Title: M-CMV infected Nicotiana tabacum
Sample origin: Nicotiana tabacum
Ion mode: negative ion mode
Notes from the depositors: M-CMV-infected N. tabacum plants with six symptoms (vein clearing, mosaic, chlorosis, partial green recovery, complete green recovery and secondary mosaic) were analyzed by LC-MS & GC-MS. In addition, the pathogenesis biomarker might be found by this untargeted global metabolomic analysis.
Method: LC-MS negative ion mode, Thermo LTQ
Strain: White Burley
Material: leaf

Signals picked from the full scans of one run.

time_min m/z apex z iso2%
3.59 507.5 3.5e3 - -
3.59 519.1 2.3e3 - -
3.59 623.4 2.3e3 1 -
3.59 341.2 2.2e3 - -
3.59 518.4 1.3e3 - -
3.59 522.4 1.3e3 - -
3.59 731.1 1.2e3 - -
3.59 279.1 9.7e2 - -
3.59 615.4 9.1e2 - -
3.59 527.4 8.3e2 - -
3.59 604.5 8.2e2 1 -
3.60 299.4 3.0e3 - -
3.60 206.6 1.8e3 - -
3.60 442.4 1.1e3 - -
3.60 323.1 9.3e2 - -
3.60 653.3 9.1e2 - -
3.60 400.9 7.9e2 - -
3.61 239.1 5.6e3 1 -
3.61 535.3 2.8e3 - -
3.61 373.1 2.1e3 1 -
3.61 608.5 1.7e3 1 -
3.61 652.3 1.2e3 - -
3.61 417.1 7.3e2 - -
3.62 938.2 1.7e3 - -
3.62 451.3 1.6e3 - -
3.62 206.2 1.0e3 - -
3.62 645.4 8.5e2 - -
3.62 272.3 8.5e2 - -
3.62 313.1 8.2e2 - -
3.62 298.2 7.3e2 - -
3.63 327.1 7.8e2 - -
3.63 484.5 7.8e2 - -
3.63 328.6 7.6e2 - -
3.64 851.3 1.7e3 1 -
3.64 331.1 1.2e3 - -
3.64 356.7 1.2e3 - -
3.64 394.4 1.2e3 - -
3.64 695.4 8.9e2 - -
3.64 266.2 8.7e2 - -
3.64 572.3 7.9e2 - -
3.64 523.0 7.6e2 - -
3.64 106.7 5.8e3 - -
3.64 493.3 1.4e3 - -
3.64 453.3 1.3e3 - -
3.64 331.3 1.3e3 - -
3.64 455.5 1.2e3 - -
3.64 532.9 1.1e3 - -
3.64 480.5 1.1e3 - -
3.64 393.2 1.1e3 - -
3.64 513.2 1.1e3 - -
3.64 314.2 1.1e3 - -
3.64 615.9 1.0e3 - -
3.64 596.3 7.4e2 - -
3.64 410.4 7.2e2 - -
3.65 456.7 5.4e3 - -
3.65 228.1 3.6e3 - -
3.65 379.3 1.6e3 - -
3.65 515.0 1.4e3 - -
3.65 371.2 1.3e3 - -
3.65 236.4 1.3e3 - -
3.65 314.5 9.6e2 - -
3.66 444.4 5.6e3 1 -
3.66 857.9 3.1e3 - -
3.66 601.1 2.2e3 - -
3.66 468.5 1.9e3 - -
3.66 315.2 1.6e3 - -
3.66 865.2 1.1e3 - -
3.66 470.4 1.0e3 - -
3.66 874.6 9.4e2 - -
3.66 497.1 8.5e2 - -
3.66 926.7 8.4e2 - -
3.66 906.3 7.2e2 - -
3.67 461.4 5.4e3 1 -
3.67 858.1 3.8e3 - -
3.67 859.0 3.7e3 - -
3.67 895.5 2.4e3 1 -
3.67 884.9 2.1e3 - -
3.67 883.3 1.9e3 - -
3.67 471.3 1.5e3 1 -
3.67 391.5 1.0e3 - -
3.67 925.8 8.2e2 - -
3.67 407.2 1.8e3 - -
3.67 585.4 1.7e3 - -
3.67 499.3 1.6e3 - -
3.67 895.2 1.5e3 - -
3.67 598.2 1.2e3 1 -
3.67 935.7 9.4e2 - -
3.67 949.3 9.2e2 - -
3.67 316.2 8.5e2 - -
3.67 986.4 8.1e2 - -
3.67 964.7 7.4e2 - -
3.68 289.2 1.6e3 - -
3.68 688.2 1.4e3 - -
3.68 744.7 8.5e2 - -
3.68 742.4 8.4e2 - -
3.69 720.4 3.3e3 1 22
3.69 221.1 3.2e3 - -
3.69 446.4 2.8e3 1 -
3.69 603.2 2.6e3 - -
3.69 517.3 2.3e3 1 -
3.69 736.6 1.3e3 1 -
3.69 160.1 1.3e3 - -
3.69 818.7 1.0e3 - -
3.69 204.2 9.0e2 - -
3.69 258.3 8.2e2 - -
3.69 997.3 7.2e2 - -
3.70 420.3 1.3e3 - -
3.70 387.2 1.3e3 - -
3.70 350.2 1.2e3 - -
3.71 488.4 3.7e3 1 -
3.71 375.3 1.2e3 - -
3.71 389.0 9.9e2 - -
3.71 926.3 9.4e2 - -
3.71 507.3 8.8e2 - -
3.71 873.5 7.8e2 - -
3.71 449.3 5.6e3 - -
3.71 511.1 1.6e3 - -
3.71 954.2 7.9e2 - -
3.72 884.4 5.3e3 1 -
3.72 819.2 2.6e3 - -
3.72 652.1 1.7e3 - -
3.72 565.1 1.6e3 - -
3.72 549.0 7.5e2 - -
3.72 673.5 7.3e2 - -
3.73 509.4 2.1e3 - -
3.73 510.4 1.3e3 - -
3.73 485.3 1.1e3 1 -
3.73 334.7 8.7e2 - -
3.73 749.5 8.2e2 1 -
3.73 546.6 7.3e2 - -
3.74 267.0 2.6e3 1 -
3.74 339.2 1.5e3 - -
3.74 714.3 1.3e3 1 -
3.74 372.5 1.2e3 - -
3.74 329.1 8.6e2 - -
3.74 600.4 8.4e2 - -
3.75 282.6 1.1e3 - -
3.75 564.5 8.9e2 - -
3.75 275.1 8.5e2 - -
3.75 317.5 7.9e2 - -
3.76 595.3 1.9e3 1 -
3.76 625.2 1.3e3 - -
3.76 364.4 1.1e3 - -
3.76 405.3 9.3e2 - -
3.76 253.2 3.1e3 - -
3.76 321.2 2.6e3 - -
3.76 703.5 1.9e3 1 -
3.76 745.2 1.2e3 - -
3.76 965.5 9.8e2 - -
3.76 400.7 9.0e2 - -
3.77 515.9 2.3e3 - -
3.77 351.2 1.4e3 - -
3.77 337.2 1.3e3 - -
3.77 847.1 7.3e2 - -
3.77 384.3 7.3e2 - -
3.78 424.2 4.7e3 1 -
3.78 426.4 1.6e3 - -
3.78 578.6 1.5e3 - -
3.78 538.9 1.4e3 - -
3.78 316.5 7.9e2 - -
3.79 293.3 3.4e3 - -
3.79 387.2 3.2e3 1 -
3.79 461.2 2.3e3 1 -
3.79 576.5 1.6e3 - -
3.79 645.4 1.0e3 - -
3.79 607.0 9.6e2 - -
3.79 618.6 9.4e2 - -
3.79 416.4 8.1e2 - -
3.79 395.3 8.0e2 - -
3.79 617.5 7.9e2 - -
3.79 609.6 7.3e2 - -
3.80 289.2 3.9e3 1 29
3.80 852.4 3.8e3 1 -
3.80 444.4 2.8e3 - -
3.80 228.9 2.7e3 - -
3.80 983.1 2.2e3 1 -
3.80 373.0 1.9e3 - -
3.80 415.3 1.6e3 - -
3.80 516.2 1.6e3 - -
3.80 533.3 1.4e3 - -
3.80 535.3 1.1e3 - -
3.80 327.3 1.0e3 - -
3.80 428.5 8.0e2 - -
3.80 478.9 7.9e2 - -
3.80 536.4 7.7e2 - -
3.80 196.0 7.3e2 - -
3.80 443.3 1.9e3 - -
3.80 720.4 1.4e3 - -
3.80 476.4 1.1e3 - -
3.80 272.4 1.0e3 - -
3.80 699.5 1.0e3 - -
3.80 373.3 9.4e2 - -
3.80 314.1 7.5e2 - -
3.80 497.3 7.3e2 - -
3.80 696.5 7.2e2 - -
3.81 819.3 5.1e3 1 -
3.81 325.3 3.1e3 - -
3.81 453.2 2.1e3 - -
3.81 475.4 1.4e3 - -
3.81 326.2 1.1e3 - -
3.81 363.2 8.6e2 - -
3.81 865.7 7.2e2 - -
3.82 402.1 4.8e3 - -
3.82 873.2 2.4e3 1 -
3.82 441.1 1.6e3 - -
3.82 307.2 1.4e3 - -
3.82 440.2 9.4e2 - -
3.82 871.7 8.8e2 - -
3.83 417.1 3.8e3 - -
3.83 329.3 2.7e3 1 -
3.83 878.9 1.9e3 - -
3.83 634.5 1.2e3 - -
3.83 685.3 1.2e3 - -
3.83 652.0 8.7e2 - -
3.83 916.4 7.9e2 - -
3.83 653.6 7.6e2 - -
3.84 339.2 3.1e3 - -
3.84 345.2 1.5e3 - -
3.84 856.4 9.7e2 - -
3.84 250.4 2.2e3 - -
3.84 636.6 2.1e3 1 -
3.84 745.2 1.1e3 1 -
3.84 597.4 7.8e2 - -
3.84 246.3 7.7e2 - -
3.85 357.3 4.6e3 1 -
3.85 794.4 1.5e3 - -
3.85 423.1 9.4e2 - -
3.85 479.2 7.5e2 - -
3.86 412.9 3.6e3 1 -
3.86 527.4 3.4e3 1 -
3.86 391.3 2.7e3 - -
3.86 739.1 2.2e3 - -
3.86 475.1 1.9e3 - -
3.86 405.1 1.8e3 1 -
3.86 632.4 1.7e3 1 -
3.86 488.5 1.4e3 - -
3.86 432.2 1.3e3 - -
3.86 515.4 1.3e3 - -
3.86 392.3 1.3e3 - -
3.86 433.3 1.2e3 - -
3.86 411.8 1.1e3 - -
3.86 773.4 7.4e2 - -
3.86 654.2 7.3e2 - -
3.87 301.2 3.4e3 - -
3.87 429.3 2.2e3 1 -
3.87 343.3 1.2e3 - -
3.87 487.2 1.2e3 - -
3.87 468.4 1.1e3 - -
3.87 474.5 1.0e3 - -
3.88 821.4 5.5e3 1 19
3.88 258.8 1.5e3 - -
3.88 859.6 1.3e3 - -
3.88 858.4 1.3e3 - -
3.88 288.1 1.3e3 - -
3.88 651.2 1.1e3 - -
3.88 873.0 9.4e2 - -
3.88 583.5 7.3e2 - -
3.89 587.0 3.7e3 - -
3.89 511.0 1.4e3 - -
3.89 650.3 1.1e3 - -
3.89 609.2 1.0e3 - -
3.89 595.4 8.6e2 - -
3.89 584.4 8.1e2 - -
3.89 596.4 7.4e2 - -
3.89 287.0 7.4e2 - -
3.89 485.3 4.5e3 1 -
3.89 472.4 3.0e3 1 -
3.89 827.3 2.8e3 1 21
3.89 510.7 2.1e3 - -
3.89 372.6 1.2e3 - -
3.89 471.3 1.2e3 - -
3.89 313.1 1.1e3 - -
3.89 631.6 8.0e2 - -
3.90 250.9 3.0e3 - -
3.90 315.2 2.3e3 1 -
3.90 565.0 1.4e3 1 -
3.90 230.0 1.0e3 - -
3.90 402.4 1.0e3 - -
3.90 400.5 8.6e2 - -
3.90 377.2 7.5e2 - -
3.91 659.3 3.0e3 1 -
3.91 355.2 7.5e2 - -
3.92 445.4 5.3e3 1 -
3.92 277.2 2.0e3 - -
3.92 236.6 1.8e3 - -
3.92 222.2 1.6e3 - -
3.92 278.3 8.8e2 - -
3.92 585.0 7.8e2 - -
3.92 671.3 7.1e2 - -
3.93 733.2 4.1e3 1 13
3.93 467.3 2.4e3 - -
3.93 732.6 1.5e3 - -
3.93 378.3 7.4e2 - -
3.93 254.5 3.0e3 - -
3.93 245.0 1.5e3 - -
3.93 272.6 1.3e3 - -
3.93 280.4 1.2e3 - -
3.93 306.9 7.4e2 - -
3.94 470.4 2.0e3 - -
3.94 828.5 1.4e3 - -
3.94 598.6 1.0e3 - -
3.95 803.4 6.1e3 1 -
3.95 413.2 4.2e3 1 -
3.95 424.7 3.1e3 - -
3.95 201.1 2.6e3 - -
3.95 249.1 2.2e3 - -
3.95 426.0 1.3e3 - -
3.95 533.0 1.2e3 - -
3.95 552.2 9.3e2 - -
3.95 388.4 7.3e2 - -
3.96 468.4 1.7e3 - -
3.96 393.2 1.3e3 - -
3.96 463.3 1.1e3 - -
3.96 578.6 9.8e2 - -
3.96 419.2 9.3e2 - -
3.96 599.3 8.7e2 - -
3.96 441.0 8.1e2 - -
3.96 324.6 7.4e2 - -
3.96 626.4 7.3e2 - -
3.96 834.7 7.2e2 - -
3.97 300.4 4.0e3 - -
3.97 517.3 3.0e3 1 -
3.97 514.9 1.4e3 - -
3.97 272.9 1.1e3 - -
3.97 541.4 1.0e3 - -
3.97 317.4 8.1e2 - -
3.97 238.1 7.7e2 - -
3.97 837.4 2.0e3 - -
3.97 993.5 9.1e2 - -
3.97 503.4 8.2e2 - -
3.97 531.3 7.5e2 - -
3.97 447.3 7.2e2 - -
3.98 389.2 3.0e3 1 -
3.98 215.1 1.5e3 - -
3.98 493.4 1.1e3 - -
3.98 279.2 1.1e3 - -
3.98 350.7 9.8e2 - -
3.98 625.4 8.1e2 - -
3.99 369.2 4.5e3 1 -
3.99 841.4 2.8e3 1 22
3.99 289.0 1.6e3 1 -
3.99 368.4 9.6e2 - -
3.99 864.4 9.5e2 - -
3.99 412.6 8.7e2 - -
3.99 431.3 7.6e2 - -
4.00 805.5 4.5e3 - -
4.00 369.0 3.8e3 1 -
4.00 849.4 2.4e3 1 -
4.00 489.4 2.3e3 - -
4.00 490.4 1.3e3 - -
4.00 469.2 1.2e3 - -
4.00 579.4 1.1e3 - -
4.00 595.4 9.2e2 - -
4.01 265.2 3.5e3 - -
4.01 425.1 2.1e3 - -
4.01 387.1 1.4e3 - -
4.01 664.4 7.5e2 - -
4.02 634.5 3.3e3 1 -
4.02 563.2 1.7e3 - -
4.02 312.2 1.0e3 - -
4.02 258.6 7.8e2 - -
4.02 690.7 7.6e2 - -
4.02 443.3 7.4e2 - -
4.02 542.7 6.1e3 1 -
4.02 310.1 3.2e3 1 -
4.02 479.3 1.3e3 - -
4.02 291.2 1.1e3 - -
4.02 754.6 1.1e3 - -
4.02 496.3 8.4e2 - -
4.02 429.0 7.6e2 - -
4.03 474.5 4.7e3 1 -
4.03 542.0 2.5e3 - -
4.03 391.2 1.1e3 - -
4.03 407.3 1.1e3 - -
4.03 655.2 1.1e3 - -
4.03 537.3 1.1e3 - -
4.03 510.3 1.0e3 - -
4.03 437.1 8.6e2 - -
4.03 337.4 7.4e2 - -
4.03 292.3 7.2e2 - -
4.04 451.3 1.5e3 - -
4.04 499.1 1.0e3 - -
4.04 328.5 1.0e3 - -
4.04 406.3 9.9e2 - -
4.04 408.3 8.6e2 - -
4.04 724.4 8.2e2 1 -
4.04 476.9 7.7e2 - -
4.05 607.3 3.3e3 - -
4.05 395.2 2.5e3 1 -
4.05 491.4 2.2e3 1 -
4.05 673.3 2.1e3 1 -
4.05 430.4 1.5e3 - -
4.05 501.1 1.3e3 1 -
4.05 439.2 1.1e3 - -
4.05 597.4 1.1e3 1 -
4.05 515.5 9.4e2 - -
4.05 723.1 7.7e2 - -
4.05 696.8 7.5e2 - -
4.05 418.4 7.4e2 - -
4.06 517.4 2.4e3 - -
